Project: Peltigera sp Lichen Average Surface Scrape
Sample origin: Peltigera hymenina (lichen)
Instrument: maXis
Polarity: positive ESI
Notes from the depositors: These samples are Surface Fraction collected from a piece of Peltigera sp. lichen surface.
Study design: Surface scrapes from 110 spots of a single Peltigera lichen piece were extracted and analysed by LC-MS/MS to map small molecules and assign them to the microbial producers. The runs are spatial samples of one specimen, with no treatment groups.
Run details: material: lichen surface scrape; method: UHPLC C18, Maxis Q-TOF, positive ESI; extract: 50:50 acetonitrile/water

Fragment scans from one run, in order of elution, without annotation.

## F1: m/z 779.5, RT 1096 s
{"peaks": [[88.9,67],[184.1,215],[226.9,62],[294.9,68],[381.1,65],[423.2,70],[497.3,75],[599.5,70],[677.3,78],[775.5,117],[776.5,77],[776.5,86],[777.5,78],[779.5,999]]}

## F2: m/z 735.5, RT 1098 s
{"peaks": [[48.9,145],[60.7,112],[149.1,116],[214.1,125],[238.1,109],[287.2,125],[309.2,109],[474.4,219],[475.4,136],[599.5,112],[601.2,109],[731.5,176],[733.5,123],[735.5,999]]}

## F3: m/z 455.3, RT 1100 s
{"peaks": [[145.1,102],[165.1,66],[172.7,63],[249.1,66],[363.0,71],[371.2,126],[374.5,83],[382.1,62],[436.3,70],[452.3,69],[453.4,137],[455.0,70],[455.3,999],[455.5,63]]}

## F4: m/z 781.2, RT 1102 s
{"peaks": [[130.0,69],[184.1,167],[185.1,70],[226.9,67],[266.6,69],[430.9,75],[469.4,96],[778.5,68],[779.1,121],[779.5,345],[781.2,999],[781.3,138],[781.4,84],[781.5,147]]}

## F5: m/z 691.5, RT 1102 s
{"peaks": [[225.2,77],[240.1,77],[311.0,95],[312.3,76],[375.2,91],[391.3,77],[522.4,90],[546.2,81],[547.5,121],[556.3,79],[660.4,74],[688.1,81],[689.5,79],[691.5,999]]}

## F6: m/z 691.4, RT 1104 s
{"peaks": [[65.2,54],[144.9,52],[281.2,60],[357.1,78],[357.2,52],[408.8,51],[411.7,54],[604.4,60],[624.9,52],[647.4,54],[671.7,56],[687.4,56],[688.5,63],[691.5,999]]}

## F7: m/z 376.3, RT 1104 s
{"peaks": [[173.1,76],[225.2,74],[264.1,61],[269.5,72],[289.2,64],[307.2,66],[309.2,64],[343.3,74],[376.1,62],[376.2,61],[376.3,999],[376.4,67]]}

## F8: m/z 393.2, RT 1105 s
{"peaks": [[52.9,37],[105.4,31],[138.4,41],[147.1,41],[222.9,40],[243.6,34],[292.1,33],[308.4,38],[311.2,37],[317.6,29],[327.2,32],[327.8,30],[393.2,999],[393.3,37]]}

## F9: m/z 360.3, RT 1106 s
{"peaks": [[74.2,20],[159.0,31],[160.0,24],[162.0,24],[164.2,27],[188.0,25],[226.9,139],[256.1,22],[277.9,23],[295.9,24],[333.9,29],[357.2,23],[358.2,84],[360.3,999]]}

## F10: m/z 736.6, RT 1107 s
{"peaks": [[227.0,815],[249.9,348],[266.0,434],[320.9,329],[330.3,361],[352.1,375],[390.9,329],[430.9,388],[599.5,657],[732.5,493],[734.5,572],[736.5,500],[736.5,730],[736.6,999]]}

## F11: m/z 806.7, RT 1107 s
{"peaks": [[93.7,52],[359.1,52],[360.3,122],[361.3,71],[452.3,51],[468.0,51],[469.3,49],[469.4,999],[470.4,208],[471.4,68],[605.9,58],[737.6,54],[804.6,62],[806.6,53]]}

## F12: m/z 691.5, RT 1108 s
{"peaks": [[264.7,99],[275.2,91],[320.3,97],[350.3,97],[357.1,139],[360.3,137],[394.9,91],[473.9,103],[485.4,105],[505.4,103],[603.4,103],[689.1,121],[689.5,157],[691.5,999]]}

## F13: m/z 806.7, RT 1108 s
{"peaks": [[130.0,84],[147.0,94],[173.1,91],[271.0,84],[358.1,92],[360.3,92],[376.3,83],[469.4,999],[470.4,639],[471.4,141],[474.3,83],[787.6,99],[804.2,94],[804.6,109]]}

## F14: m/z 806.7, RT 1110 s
{"peaks": [[184.1,94],[266.0,101],[360.3,206],[376.3,191],[377.3,147],[467.3,114],[469.4,999],[470.4,157],[471.4,114],[481.4,103],[524.3,89],[641.0,93],[676.4,89],[733.7,91]]}

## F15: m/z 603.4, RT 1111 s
{"peaks": [[97.1,55],[114.2,58],[173.1,247],[174.0,58],[214.2,63],[266.0,94],[347.2,59],[431.9,59],[455.1,57],[469.9,80],[534.4,59],[601.4,100],[601.5,58],[603.4,999]]}

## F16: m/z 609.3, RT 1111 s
{"peaks": [[355.1,79],[356.1,65],[459.2,72],[485.2,80],[486.2,112],[504.2,95],[515.2,137],[531.2,145],[532.2,71],[549.2,83],[550.3,173],[559.2,120],[591.3,169],[609.3,999]]}

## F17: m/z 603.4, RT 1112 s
{"peaks": [[54.7,68],[124.4,65],[130.0,108],[173.1,86],[276.2,65],[280.6,59],[296.3,59],[329.2,88],[455.3,58],[508.4,82],[557.4,113],[600.4,72],[603.4,999],[603.5,80]]}

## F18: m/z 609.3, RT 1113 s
{"peaks": [[459.2,58],[460.2,68],[476.2,129],[477.2,100],[485.2,86],[503.2,84],[521.3,68],[531.2,115],[549.2,57],[550.3,170],[591.3,75],[592.3,95],[609.3,999],[609.5,71]]}

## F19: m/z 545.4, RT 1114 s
{"peaks": [[208.1,64],[211.0,51],[323.1,51],[332.0,55],[339.3,51],[360.3,58],[422.6,54],[427.3,52],[467.0,72],[511.3,65],[524.3,66],[543.4,52],[545.2,56],[545.4,999]]}

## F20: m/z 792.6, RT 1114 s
{"peaks": [[168.3,62],[217.1,60],[306.9,61],[430.9,70],[453.3,67],[455.3,999],[456.3,81],[456.3,364],[457.3,132],[511.3,74],[578.3,66],[705.6,66],[725.6,61],[792.7,72]]}

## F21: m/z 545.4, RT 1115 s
{"peaks": [[159.0,76],[280.8,97],[298.2,106],[304.2,83],[323.1,122],[336.9,103],[360.3,117],[400.6,89],[540.9,83],[543.4,109],[543.5,111],[545.2,92],[545.3,114],[545.4,999]]}

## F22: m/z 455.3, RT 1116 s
{"peaks": [[83.9,110],[173.5,97],[184.9,97],[197.8,91],[360.3,145],[385.2,114],[387.2,118],[415.3,93],[435.4,97],[450.3,95],[452.3,91],[453.3,89],[453.8,112],[455.3,999]]}

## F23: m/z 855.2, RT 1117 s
{"peaks": [[62.5,162],[226.9,347],[244.0,156],[291.1,156],[298.1,175],[414.1,159],[430.9,200],[455.3,162],[524.4,203],[568.9,175],[651.8,169],[853.6,222],[855.2,999],[855.3,244]]}

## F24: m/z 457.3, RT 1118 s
{"peaks": [[193.7,38],[226.2,46],[255.2,38],[275.0,48],[361.3,47],[393.2,74],[413.3,52],[439.7,43],[455.3,295],[455.4,44],[455.5,38],[457.0,37],[457.1,46],[457.3,999]]}

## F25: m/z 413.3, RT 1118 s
{"peaks": [[114.2,38],[205.2,41],[216.1,37],[227.7,51],[251.3,37],[266.2,51],[369.9,53],[371.2,180],[372.2,52],[402.8,40],[405.1,39],[410.4,41],[413.2,81],[413.3,999]]}

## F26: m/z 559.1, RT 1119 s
{"peaks": [[190.2,16],[194.3,17],[217.1,17],[225.1,17],[330.0,18],[333.2,17],[360.3,17],[491.1,16],[494.5,19],[554.2,18],[557.4,23],[559.1,999],[559.3,26],[559.4,352]]}

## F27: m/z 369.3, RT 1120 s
{"peaks": [[155.9,38],[268.4,43],[285.2,38],[299.1,45],[316.5,45],[320.3,38],[331.4,41],[355.1,76],[356.1,61],[367.2,38],[367.3,58],[369.2,55],[369.3,999],[369.4,99]]}

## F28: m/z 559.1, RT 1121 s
{"peaks": [[161.0,55],[173.1,57],[287.1,55],[493.1,78],[494.1,60],[526.8,67],[556.3,91],[556.4,60],[556.5,76],[557.2,85],[557.4,68],[559.1,999],[559.4,507],[559.5,57]]}

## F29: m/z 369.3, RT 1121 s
{"peaks": [[81.1,46],[103.9,48],[120.8,50],[184.0,55],[187.7,53],[196.9,50],[198.7,47],[274.3,49],[302.1,46],[305.2,44],[367.3,80],[369.2,47],[369.3,999],[369.4,66]]}

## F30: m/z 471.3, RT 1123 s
{"peaks": [[198.9,78],[234.2,91],[259.7,143],[266.0,191],[275.9,93],[337.1,126],[359.9,78],[405.3,78],[469.3,182],[469.4,87],[471.0,87],[471.2,89],[471.3,999],[471.4,87]]}

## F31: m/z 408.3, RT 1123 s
{"peaks": [[164.1,78],[178.1,132],[206.1,104],[220.2,76],[221.2,461],[222.2,112],[236.2,268],[250.2,999],[251.2,176],[264.2,105],[266.2,288],[267.2,89],[362.3,101],[406.3,157]]}

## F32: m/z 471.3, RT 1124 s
{"peaks": [[74.9,67],[109.1,80],[131.0,57],[173.1,58],[199.7,57],[256.4,63],[266.0,61],[336.9,59],[371.2,70],[381.6,72],[405.2,58],[430.3,72],[469.3,99],[471.3,999]]}

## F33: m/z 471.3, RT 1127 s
{"peaks": [[91.0,51],[130.0,58],[198.0,52],[201.2,50],[215.8,51],[266.0,80],[273.4,51],[283.0,50],[354.8,58],[469.1,62],[469.3,53],[469.3,67],[471.0,75],[471.3,999]]}

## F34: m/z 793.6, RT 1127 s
{"peaks": [[119.5,113],[159.0,121],[221.2,226],[222.1,121],[236.2,125],[250.1,121],[250.2,654],[251.2,146],[267.2,207],[281.2,117],[362.3,155],[408.3,999],[409.3,314],[793.5,242]]}

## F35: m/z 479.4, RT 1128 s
{"peaks": [[125.1,95],[220.1,108],[221.2,144],[250.2,136],[322.3,144],[421.4,153],[422.4,114],[434.3,108],[441.3,136],[461.4,513],[462.4,199],[463.4,140],[477.4,140],[479.4,999]]}

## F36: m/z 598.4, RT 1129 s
{"peaks": [[153.0,105],[173.1,105],[217.1,135],[226.9,182],[265.2,113],[281.2,109],[405.9,107],[463.2,135],[534.3,125],[595.3,894],[595.4,111],[596.3,196],[598.4,999],[598.5,117]]}

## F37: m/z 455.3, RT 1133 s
{"peaks": [[213.3,104],[244.3,94],[253.2,114],[306.9,98],[371.2,176],[396.4,168],[415.9,94],[424.8,120],[452.3,200],[452.8,128],[453.2,112],[453.3,110],[455.1,110],[455.3,999]]}

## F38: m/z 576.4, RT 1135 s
{"peaks": [[173.1,122],[226.9,147],[318.0,83],[439.1,90],[478.0,83],[507.1,195],[540.8,126],[565.9,89],[573.4,125],[573.4,164],[574.4,90],[574.4,156],[576.4,999],[576.5,126]]}

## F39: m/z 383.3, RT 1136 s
{"peaks": [[87.3,73],[152.4,81],[162.9,75],[173.1,85],[181.8,102],[205.0,73],[227.0,73],[257.1,69],[360.2,85],[381.2,54],[381.3,147],[383.2,112],[383.3,999],[383.4,98]]}

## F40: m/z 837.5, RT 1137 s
{"peaks": [[164.1,93],[173.1,216],[227.0,329],[261.6,95],[362.9,130],[408.3,163],[430.9,118],[492.8,100],[566.9,171],[569.0,92],[598.9,106],[702.9,244],[833.7,166],[837.6,999]]}

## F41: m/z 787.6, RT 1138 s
{"peaks": [[104.8,81],[121.2,104],[176.5,80],[179.0,80],[184.9,80],[220.2,91],[226.9,127],[236.2,80],[250.2,130],[295.0,80],[301.2,999],[302.2,254],[499.4,91],[787.6,311]]}

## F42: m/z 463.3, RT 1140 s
{"peaks": [[200.9,56],[331.2,53],[333.3,50],[341.0,50],[355.2,108],[393.2,131],[394.2,57],[421.2,56],[460.8,59],[461.3,56],[461.3,53],[461.3,90],[463.3,999],[463.4,107]]}

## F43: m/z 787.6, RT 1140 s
{"peaks": [[45.2,56],[70.7,59],[80.0,63],[83.9,65],[301.2,999],[302.2,176],[362.1,55],[401.9,56],[408.3,65],[573.8,55],[699.5,66],[785.2,73],[785.5,68],[787.6,377]]}

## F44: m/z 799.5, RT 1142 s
{"peaks": [[104.5,100],[171.1,101],[315.2,130],[351.2,147],[365.3,121],[422.5,105],[484.3,101],[519.3,101],[521.3,463],[618.9,96],[734.5,157],[735.5,130],[795.5,201],[799.5,999]]}

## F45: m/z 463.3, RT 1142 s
{"peaks": [[141.7,42],[243.9,47],[297.9,50],[322.7,42],[355.2,114],[393.2,101],[394.2,49],[418.8,46],[453.8,56],[461.3,44],[461.4,77],[461.4,80],[463.3,999],[463.4,48]]}

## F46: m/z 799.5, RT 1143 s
{"peaks": [[97.0,91],[111.1,83],[133.0,78],[227.0,200],[269.1,88],[275.8,91],[369.2,88],[463.3,118],[464.3,109],[519.3,135],[521.3,339],[564.3,83],[795.5,140],[799.5,999]]}

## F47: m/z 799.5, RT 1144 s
{"peaks": [[71.7,85],[243.9,97],[261.2,65],[315.1,111],[519.3,208],[520.3,76],[521.3,187],[522.3,121],[529.4,68],[557.3,79],[795.6,116],[797.8,94],[799.4,68],[799.5,999]]}

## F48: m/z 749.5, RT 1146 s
{"peaks": [[131.0,90],[196.2,100],[198.0,106],[263.2,104],[266.0,254],[425.3,104],[498.4,162],[600.9,104],[660.5,119],[681.5,129],[710.4,170],[746.6,168],[747.5,158],[749.5,999]]}

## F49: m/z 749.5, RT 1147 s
{"peaks": [[91.5,95],[130.0,147],[258.2,128],[266.0,374],[291.2,93],[335.1,91],[619.3,103],[681.0,101],[707.3,110],[709.4,99],[710.4,110],[745.5,101],[746.7,91],[749.5,999]]}

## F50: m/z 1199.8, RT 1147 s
{"peaks": [[159.0,126],[226.9,999],[228.0,79],[342.1,55],[362.9,59],[430.9,74],[577.4,72],[643.5,61],[713.4,400],[714.4,269],[715.4,179],[717.3,56],[996.8,68],[1199.8,107]]}

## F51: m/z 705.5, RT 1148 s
{"peaks": [[177.4,69],[214.0,87],[216.9,91],[217.1,76],[236.2,72],[259.2,69],[261.1,114],[530.4,64],[637.5,65],[701.9,71],[703.5,105],[703.6,88],[703.7,103],[705.5,999]]}

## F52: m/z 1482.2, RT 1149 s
{"peaks": [[437.2,77],[449.4,138],[507.1,68],[509.4,999],[510.4,565],[511.4,74],[527.4,661],[528.4,369],[529.4,120],[577.4,63],[993.5,84],[995.8,511],[996.8,391],[997.8,107]]}

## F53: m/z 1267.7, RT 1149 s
{"peaks": [[227.0,999],[228.0,116],[294.9,914],[295.9,241],[362.9,166],[430.9,151],[498.9,120],[509.4,171],[510.4,112],[566.9,100],[781.4,526],[782.3,190],[783.4,87],[1059.6,87]]}

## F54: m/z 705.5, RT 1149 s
{"peaks": [[76.8,74],[141.6,70],[218.9,68],[236.2,77],[362.9,85],[392.4,73],[574.4,76],[639.5,71],[685.3,73],[701.6,74],[702.5,97],[703.5,77],[703.5,76],[705.5,999]]}

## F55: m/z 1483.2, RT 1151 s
{"peaks": [[226.9,51],[430.9,62],[449.4,51],[507.1,63],[509.4,999],[510.4,349],[511.4,73],[527.4,569],[528.4,239],[529.4,60],[995.8,505],[996.8,428],[997.8,141],[999.8,56]]}

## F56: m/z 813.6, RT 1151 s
{"peaks": [[133.2,91],[151.1,79],[181.1,82],[261.0,103],[323.2,96],[327.0,87],[327.2,999],[327.3,93],[328.2,343],[329.2,204],[333.2,89],[362.9,87],[529.3,84],[813.6,255]]}

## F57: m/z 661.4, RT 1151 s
{"peaks": [[76.1,74],[173.1,88],[174.9,111],[175.0,70],[176.1,70],[188.0,73],[231.0,70],[300.1,68],[339.3,79],[381.2,73],[431.4,76],[502.5,76],[525.9,85],[661.4,999]]}

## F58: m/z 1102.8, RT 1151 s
{"peaks": [[74.6,109],[130.0,458],[131.0,119],[136.0,103],[159.0,117],[484.3,111],[613.3,130],[616.4,999],[617.4,351],[617.5,105],[618.4,173],[619.4,144],[619.5,119],[765.5,107]]}

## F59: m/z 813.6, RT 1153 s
{"peaks": [[327.2,999],[328.2,116],[329.2,91],[809.5,48],[810.0,42],[813.6,107]]}

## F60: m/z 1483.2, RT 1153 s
{"peaks": [[227.0,55],[449.4,54],[507.1,48],[509.4,999],[510.4,374],[511.4,86],[527.4,422],[528.4,169],[995.8,492],[996.8,332],[997.8,102],[998.8,42]]}

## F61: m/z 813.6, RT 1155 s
{"peaks": [[144.1,85],[150.1,75],[217.1,86],[228.0,88],[275.3,86],[322.2,82],[327.2,999],[328.2,407],[329.2,179],[350.2,75],[499.1,75],[523.4,77],[560.4,93],[813.6,237]]}

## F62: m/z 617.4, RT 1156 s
{"peaks": [[130.0,138],[217.1,126],[337.1,80],[371.2,69],[483.4,65],[570.6,65],[597.8,65],[613.9,72],[614.4,70],[614.5,67],[615.4,80],[615.5,95],[617.4,999],[617.6,107]]}

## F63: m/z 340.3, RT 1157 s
{"peaks": [[102.1,131],[145.1,71],[171.6,81],[193.8,78],[239.2,73],[254.6,65],[255.3,60],[261.6,65],[289.2,76],[296.3,60],[301.1,73],[340.3,70],[340.4,999],[340.6,58]]}

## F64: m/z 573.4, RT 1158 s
{"peaks": [[320.2,76],[345.2,136],[372.2,76],[421.2,81],[507.4,99],[511.4,91],[562.3,71],[570.9,79],[571.4,71],[571.4,81],[571.4,112],[571.5,113],[573.4,999],[573.5,93]]}

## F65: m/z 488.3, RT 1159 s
{"peaks": [[53.7,88],[156.1,92],[198.2,90],[235.2,96],[277.1,88],[349.2,88],[397.6,125],[421.2,86],[472.2,86],[485.3,500],[486.3,102],[486.3,239],[488.1,100],[488.3,999]]}

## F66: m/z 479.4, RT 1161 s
{"peaks": [[208.2,94],[217.1,250],[225.1,115],[315.2,94],[321.3,149],[322.3,139],[371.2,115],[421.4,118],[422.4,166],[441.3,291],[461.4,332],[462.4,130],[463.4,91],[479.4,999]]}

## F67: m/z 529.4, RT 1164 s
{"peaks": [[177.1,63],[217.1,82],[226.9,95],[235.1,72],[471.3,62],[490.2,77],[510.4,112],[513.4,59],[526.3,61],[527.3,81],[527.4,62],[527.4,67],[529.2,74],[529.4,999]]}

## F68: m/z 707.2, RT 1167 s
{"peaks": [[124.0,41],[136.1,74],[137.1,40],[159.0,67],[227.0,70],[301.2,44],[374.1,63],[430.9,49],[704.5,52],[705.4,49],[705.5,88],[707.2,999],[707.4,56],[707.5,81]]}

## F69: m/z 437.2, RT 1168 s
{"peaks": [[184.9,81],[227.0,91],[232.3,76],[283.3,81],[302.0,72],[320.9,84],[357.3,96],[358.4,154],[359.4,97],[371.2,161],[395.2,85],[424.5,72],[437.2,999],[437.4,91]]}

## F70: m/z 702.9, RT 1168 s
{"peaks": [[159.0,572],[223.1,307],[227.0,999],[294.9,346],[355.1,303],[359.0,288],[362.9,456],[430.9,749],[498.9,322],[566.8,279],[566.9,346],[637.5,298],[699.5,288],[702.5,303]]}

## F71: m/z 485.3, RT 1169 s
{"peaks": [[96.7,94],[161.4,96],[373.3,85],[388.3,89],[414.2,91],[421.2,83],[441.3,321],[442.3,281],[462.4,77],[482.8,77],[483.3,94],[483.4,110],[485.3,999],[485.4,81]]}

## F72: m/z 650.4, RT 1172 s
{"peaks": [[174.9,126],[205.1,113],[217.1,107],[227.0,262],[303.2,109],[468.4,176],[469.9,105],[606.4,105],[614.9,164],[630.1,105],[647.5,115],[647.5,147],[648.4,160],[650.4,999]]}

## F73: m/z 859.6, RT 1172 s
{"peaks": [[226.9,94],[242.9,79],[243.9,80],[315.2,107],[362.9,147],[371.2,135],[372.2,79],[441.3,999],[442.3,311],[443.3,138],[447.9,126],[583.3,82],[859.2,119],[859.6,119]]}

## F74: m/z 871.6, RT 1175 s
{"peaks": [[227.0,377],[317.2,132],[362.9,337],[421.2,130],[430.9,205],[441.3,333],[455.3,152],[461.4,227],[533.3,265],[592.3,214],[593.3,999],[594.3,201],[867.8,137],[871.6,439]]}

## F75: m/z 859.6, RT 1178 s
{"peaks": [[226.9,181],[356.1,56],[385.2,57],[397.3,52],[415.3,60],[425.4,47],[439.4,48],[441.3,999],[442.3,316],[444.3,70],[498.9,102],[501.5,50],[654.3,48],[859.5,66]]}

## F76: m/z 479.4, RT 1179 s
{"peaks": [[130.0,110],[225.1,139],[321.3,212],[322.3,141],[343.1,122],[441.3,613],[441.7,106],[442.3,106],[461.4,340],[462.4,185],[463.4,116],[476.8,116],[479.4,170],[479.4,999]]}

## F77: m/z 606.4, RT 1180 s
{"peaks": [[47.8,105],[145.1,97],[209.1,105],[226.9,91],[257.7,91],[323.0,93],[362.9,160],[371.2,125],[507.2,104],[563.8,91],[602.2,95],[603.4,225],[606.4,999],[606.5,133]]}

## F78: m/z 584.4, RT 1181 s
{"peaks": [[93.3,57],[97.1,58],[122.1,57],[159.0,112],[217.1,69],[226.9,248],[362.9,73],[447.9,74],[581.3,63],[581.5,60],[582.4,75],[582.9,58],[584.4,999],[584.5,59]]}

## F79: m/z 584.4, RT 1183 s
{"peaks": [[105.1,33],[227.0,90],[310.9,34],[311.9,38],[362.9,39],[379.9,45],[446.0,42],[500.4,34],[514.4,36],[543.1,37],[565.4,34],[576.7,39],[581.4,42],[584.4,999]]}

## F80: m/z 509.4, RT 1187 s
{"peaks": [[191.2,111],[215.2,79],[226.9,89],[251.2,79],[297.3,76],[371.2,102],[439.1,120],[440.1,77],[441.3,148],[442.3,166],[458.8,82],[469.3,90],[507.4,95],[509.4,999]]}

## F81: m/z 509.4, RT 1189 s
{"peaks": [[131.1,92],[173.1,77],[191.2,149],[267.1,86],[362.9,92],[371.2,152],[372.2,111],[441.3,171],[442.3,88],[466.3,81],[507.3,78],[507.4,85],[507.8,89],[509.4,999]]}

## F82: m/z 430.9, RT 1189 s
{"peaks": [[91.5,80],[127.1,83],[149.0,92],[159.0,346],[190.8,81],[194.2,78],[212.3,80],[226.9,999],[294.9,83],[307.8,78],[372.2,81],[415.2,114],[429.3,123],[429.3,135]]}

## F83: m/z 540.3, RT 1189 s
{"peaks": [[157.9,60],[210.5,79],[232.1,67],[266.0,131],[336.9,77],[371.2,80],[415.2,64],[430.9,72],[441.3,226],[442.3,91],[454.9,72],[531.4,63],[537.5,88],[540.4,999]]}

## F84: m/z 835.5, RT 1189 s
{"peaks": [[142.3,66],[159.0,135],[173.1,999],[227.0,307],[228.0,66],[362.9,131],[430.9,86],[566.5,74],[566.9,223],[634.9,160],[702.9,117],[703.9,68],[770.8,72],[777.7,73]]}

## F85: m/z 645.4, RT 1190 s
{"peaks": [[119.0,133],[159.0,403],[160.0,144],[371.2,148],[507.1,135],[509.4,999],[510.4,297],[641.4,109],[641.9,106],[642.5,106],[643.5,117],[643.6,113],[645.4,281],[645.5,151]]}

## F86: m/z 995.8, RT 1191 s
{"peaks": [[226.9,70],[362.9,43],[402.0,56],[509.3,42],[509.4,999],[510.4,384],[511.4,80],[685.4,70],[791.1,48],[995.8,106]]}

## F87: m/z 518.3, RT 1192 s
{"peaks": [[117.0,70],[172.1,63],[242.9,70],[254.1,81],[261.1,102],[336.9,60],[387.5,69],[451.2,66],[507.9,74],[512.8,70],[515.4,122],[516.4,111],[518.3,999],[518.6,71]]}

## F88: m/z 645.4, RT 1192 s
{"peaks": [[159.0,257],[161.0,87],[163.2,88],[203.2,114],[227.0,124],[371.2,87],[449.4,109],[507.1,115],[509.4,999],[510.4,599],[511.4,127],[643.5,155],[645.4,93],[645.5,108]]}

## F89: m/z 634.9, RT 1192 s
{"peaks": [[159.0,266],[227.0,352],[362.9,337],[363.9,105],[371.0,65],[430.9,198],[431.9,85],[449.2,70],[498.9,104],[631.4,153],[631.5,78],[632.4,74],[633.2,999],[635.1,423]]}

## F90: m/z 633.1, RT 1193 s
{"peaks": [[159.0,97],[205.2,45],[227.0,398],[362.9,162],[372.1,44],[374.1,48],[430.9,153],[432.9,51],[469.3,46],[498.9,77],[509.4,66],[631.4,184],[633.2,999],[633.4,59]]}

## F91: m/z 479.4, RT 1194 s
{"peaks": [[91.1,108],[191.2,125],[217.1,171],[228.2,110],[321.3,194],[355.3,120],[421.4,222],[422.4,110],[441.3,156],[461.4,566],[462.4,279],[477.4,141],[479.4,999],[479.6,110]]}
